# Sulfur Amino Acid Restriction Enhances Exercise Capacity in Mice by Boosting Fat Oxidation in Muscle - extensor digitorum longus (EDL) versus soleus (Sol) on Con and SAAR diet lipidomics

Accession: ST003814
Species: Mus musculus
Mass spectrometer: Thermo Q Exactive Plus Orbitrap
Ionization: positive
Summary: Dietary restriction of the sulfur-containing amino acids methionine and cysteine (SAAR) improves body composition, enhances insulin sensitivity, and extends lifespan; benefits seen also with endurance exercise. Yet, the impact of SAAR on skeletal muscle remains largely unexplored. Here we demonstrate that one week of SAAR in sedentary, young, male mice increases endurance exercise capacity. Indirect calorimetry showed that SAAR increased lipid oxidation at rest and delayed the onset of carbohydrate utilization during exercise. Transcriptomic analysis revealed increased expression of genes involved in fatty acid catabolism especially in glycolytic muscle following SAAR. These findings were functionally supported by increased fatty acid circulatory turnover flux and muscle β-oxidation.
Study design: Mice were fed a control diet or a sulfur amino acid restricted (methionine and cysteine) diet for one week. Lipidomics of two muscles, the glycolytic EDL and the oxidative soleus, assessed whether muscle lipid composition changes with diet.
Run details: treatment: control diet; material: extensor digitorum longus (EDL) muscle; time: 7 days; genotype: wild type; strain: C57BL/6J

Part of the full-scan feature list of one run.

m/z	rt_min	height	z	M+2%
431.388	12.36	3.6e5	1	-
505.352	12.36	3.2e5	-	-
498.451	12.36	2.9e5	-	-
442.388	12.36	2.6e5	-	-
691.314	12.36	2.2e5	-	-
463.378	12.39	1.1e6	1	-
605.299	12.39	5.2e5	1	-
491.482	12.39	3.7e5	-	-
526.519	12.39	3.1e5	-	-
579.535	12.39	2.2e5	-	-
509.493	12.41	5.3e5	1	-
608.597	12.41	3.0e5	1	-
753.723	12.41	2.6e5	-	-
362.305	12.41	2.6e5	-	-
774.505	12.41	2.3e5	-	-
550.556	12.41	2.2e5	-	-
752.522	12.43	1.6e6	1	13
578.587	12.43	1.0e6	1	-
433.415	12.43	9.1e5	1	-
451.450	12.43	3.6e5	1	-
648.629	12.43	3.4e5	1	-
468.477	12.43	3.2e5	1	-
446.407	12.43	2.5e5	-	-
489.477	12.46	1.7e6	1	-
838.558	12.46	1.3e6	1	28
566.550	12.46	1.1e6	1	-
410.339	12.46	9.2e5	1	-
776.713	12.46	8.6e5	1	-
552.571	12.46	8.5e5	1	-
636.629	12.46	8.3e5	-	-
566.587	12.46	7.9e5	1	-
501.464	12.46	5.8e5	1	-
622.613	12.46	5.4e5	1	-
834.527	12.46	5.4e5	1	-
524.540	12.46	4.8e5	1	-
723.541	12.46	4.0e5	1	-
650.645	12.46	3.6e5	1	-
844.509	12.46	2.8e5	1	-
542.493	12.46	2.7e5	1	-
561.535	12.46	2.5e5	-	-
447.430	12.46	2.5e5	1	-
623.503	12.46	2.3e5	-	-
790.559	12.46	2.2e5	1	-
884.543	12.48	7.0e5	1	19
549.524	12.48	6.5e5	1	-
826.537	12.48	6.0e5	1	-
530.493	12.48	4.3e5	1	-
516.477	12.48	3.5e5	1	-
822.527	12.48	3.4e5	1	-
980.646	12.50	1.3e6	1	21
445.367	12.50	9.2e5	1	-
780.755	12.50	7.2e5	-	-
383.352	12.50	2.3e5	-	-
443.388	12.53	1.5e6	-	-
716.522	12.53	3.8e5	1	-
808.548	12.55	2.5e5	-	-
663.640	12.57	8.8e5	1	-
802.734	12.57	8.6e5	-	-
551.503	12.57	4.4e5	1	-
740.543	12.57	3.7e5	-	-
721.585	12.57	3.4e5	1	-
992.740	12.57	2.2e5	1	-
428.373	12.60	3.1e5	-	-
950.634	12.60	3.1e5	1	-
824.519	12.62	4.7e5	1	-
865.570	12.62	3.6e5	1	-
647.422	12.64	1.1e6	1	-
764.537	12.64	6.4e5	1	-
780.545	12.64	6.1e5	-	-
423.361	12.64	5.5e5	1	-
939.595	12.64	5.3e5	1	-
682.460	12.64	5.0e5	1	-
665.433	12.64	4.1e5	1	-
666.601	12.64	3.7e5	-	-
752.537	12.64	3.4e5	1	-
738.521	12.64	2.9e5	1	-
711.540	12.64	2.8e5	1	-
584.524	12.64	2.8e5	1	-
710.490	12.64	2.2e5	-	-
383.330	12.67	7.7e5	1	-
472.399	12.67	6.1e5	1	-
461.398	12.67	5.0e5	1	-
676.303	12.67	2.9e5	-	-
741.661	12.67	2.7e5	1	-
770.713	12.69	8.9e5	1	-
353.341	12.69	5.2e5	1	-
728.666	12.69	4.6e5	1	-
624.592	12.69	3.2e5	1	-
782.712	12.71	1.2e6	1	-
802.736	12.71	9.0e5	-	-
705.589	12.71	4.4e5	1	-
506.362	12.71	4.1e5	1	-
741.551	12.71	4.1e5	1	-
760.692	12.71	3.2e5	-	-
412.342	12.71	2.9e5	-	-
522.597	12.74	1.8e6	1	6
411.361	12.74	1.5e6	1	-
790.537	12.74	7.6e5	1	-
395.388	12.74	5.5e5	1	-
431.351	12.74	5.3e5	-	-
